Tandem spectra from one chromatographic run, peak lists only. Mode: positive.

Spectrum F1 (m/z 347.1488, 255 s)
ABUNDANT: m/z 347.152
LESS ABUNDANT: m/z 329.142, 329.107, 283.133, 145.101, 171.117, 301.147, 241.123, 265.122, 147.081

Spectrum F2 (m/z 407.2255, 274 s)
ABUNDANT: m/z 407.224
LESS ABUNDANT: m/z 389.163, 371.148, 389.118, 343.155, 257.118, 325.143, 151.075, 145.102, 301.145

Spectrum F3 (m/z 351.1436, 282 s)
ABUNDANT: m/z 351.141, 333.133, 333.168, 287.128, 315.123
LESS ABUNDANT: m/z 245.118, 227.107, 217.123, 189.092, 157.101

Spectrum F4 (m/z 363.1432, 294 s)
ABUNDANT: m/z 363.142, 345.169, 345.136
LESS ABUNDANT: m/z 299.129, 327.124, 317.139, 257.117, 299.165, 257.153, 271.133

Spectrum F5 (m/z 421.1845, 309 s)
ABUNDANT: m/z 421.189, 403.137
LESS ABUNDANT: m/z 403.178, 109.065, 315.159, 357.172, 139.075, 163.075, 187.111, 359.145

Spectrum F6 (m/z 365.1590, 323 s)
ABUNDANT: m/z 365.157, 347.149, 347.182, 301.143, 319.155, 241.121, 287.125, 255.138, 329.139, 199.112

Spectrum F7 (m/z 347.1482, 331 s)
ABUNDANT: m/z 347.146, 329.138
LESS ABUNDANT: m/z 329.173, 301.143, 255.138, 283.133, 283.169, 213.127, 241.122, 199.112

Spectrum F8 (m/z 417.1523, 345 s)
ABUNDANT: m/z 399.135, 399.183, 355.150, 381.170, 199.112, 105.070, 119.086, 95.086, 133.101, 189.092

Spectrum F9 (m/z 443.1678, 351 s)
ABUNDANT: m/z 443.162
LESS ABUNDANT: m/z 141.055, 425.194, 97.065, 95.086, 137.096, 408.172, 383.148, 175.075, 107.086

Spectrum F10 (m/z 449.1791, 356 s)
ABUNDANT: m/z 449.173
LESS ABUNDANT: m/z 431.167, 413.197, 387.180, 107.086, 385.163, 131.086, 431.211, 121.101, 133.101

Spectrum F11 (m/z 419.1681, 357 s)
ABUNDANT: m/z 419.164
LESS ABUNDANT: m/z 401.151, 401.205, 355.154, 357.169, 373.162, 383.186, 151.076, 281.153, 341.173

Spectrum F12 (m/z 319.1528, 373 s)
ABUNDANT: m/z 319.153
LESS ABUNDANT: m/z 301.143, 273.148, 301.180, 301.109, 231.138, 159.117, 113.060, 133.101, 119.086

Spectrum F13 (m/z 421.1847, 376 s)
ABUNDANT: m/z 421.180, 403.174
LESS ABUNDANT: m/z 357.171, 109.101, 93.070, 111.081, 145.101, 95.086, 227.107, 358.170

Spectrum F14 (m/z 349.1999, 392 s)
ABUNDANT: m/z 349.199, 331.190, 331.154, 303.195
LESS ABUNDANT: m/z 135.081, 313.180, 303.159, 285.185, 243.138, 285.149

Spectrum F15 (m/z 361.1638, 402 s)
ABUNDANT: m/z 361.162
LESS ABUNDANT: m/z 343.150, 315.159, 297.148, 255.137, 343.188, 137.060, 329.102, 343.225, 81.070

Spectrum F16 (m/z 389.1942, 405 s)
ABUNDANT: m/z 389.194
LESS ABUNDANT: m/z 371.184, 371.146, 325.180, 353.176, 343.154, 371.225, 145.101, 121.101, 107.086

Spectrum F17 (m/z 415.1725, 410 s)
ABUNDANT: m/z 415.169
LESS ABUNDANT: m/z 397.200, 185.132, 369.208, 161.132, 351.195, 133.101, 135.080
LOW ABUNDANCE: m/z 107.086, 81.070

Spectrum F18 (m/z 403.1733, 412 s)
ABUNDANT: m/z 403.169
LESS ABUNDANT: m/z 385.201, 121.102, 107.086, 385.159, 311.164, 359.182, 93.071, 109.065, 339.159

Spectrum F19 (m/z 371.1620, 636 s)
ABUNDANT: m/z 371.162
LOW ABUNDANCE: m/z 294.052, 95.086, 121.101, 133.101, 184.888, 257.079, 76.973, 93.071, 192.129

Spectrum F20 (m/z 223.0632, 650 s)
ABUNDANT: m/z 223.063
LESS ABUNDANT: m/z 125.096, 209.012, 109.101, 121.101, 107.086, 95.086, 164.082, 207.033, 81.071

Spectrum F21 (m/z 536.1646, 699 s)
ABUNDANT: m/z 299.061, 167.055
LESS ABUNDANT: m/z 149.045, 344.976, 281.051, 91.058, 415.036, 359.028, 239.095, 283.031

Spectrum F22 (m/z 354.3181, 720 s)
ABUNDANT: m/z 95.016, 93.037, 117.073, 131.089, 331.303, 79.022, 75.027, 313.292
LESS ABUNDANT: m/z 77.006, 135.084

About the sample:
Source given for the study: environmental samples
Instrument: Q Exactive
Study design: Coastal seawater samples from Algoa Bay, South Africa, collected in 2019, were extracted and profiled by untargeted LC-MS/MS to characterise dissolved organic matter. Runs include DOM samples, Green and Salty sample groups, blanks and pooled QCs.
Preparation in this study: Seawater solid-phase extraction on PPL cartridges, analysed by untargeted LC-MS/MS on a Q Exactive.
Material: coastal sea water DOM
Extract: PPL solid-phase extraction
Dataset: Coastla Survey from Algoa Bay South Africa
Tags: DOM, South Africa, Algoa Bay, Environmental Metabolomics, NTS
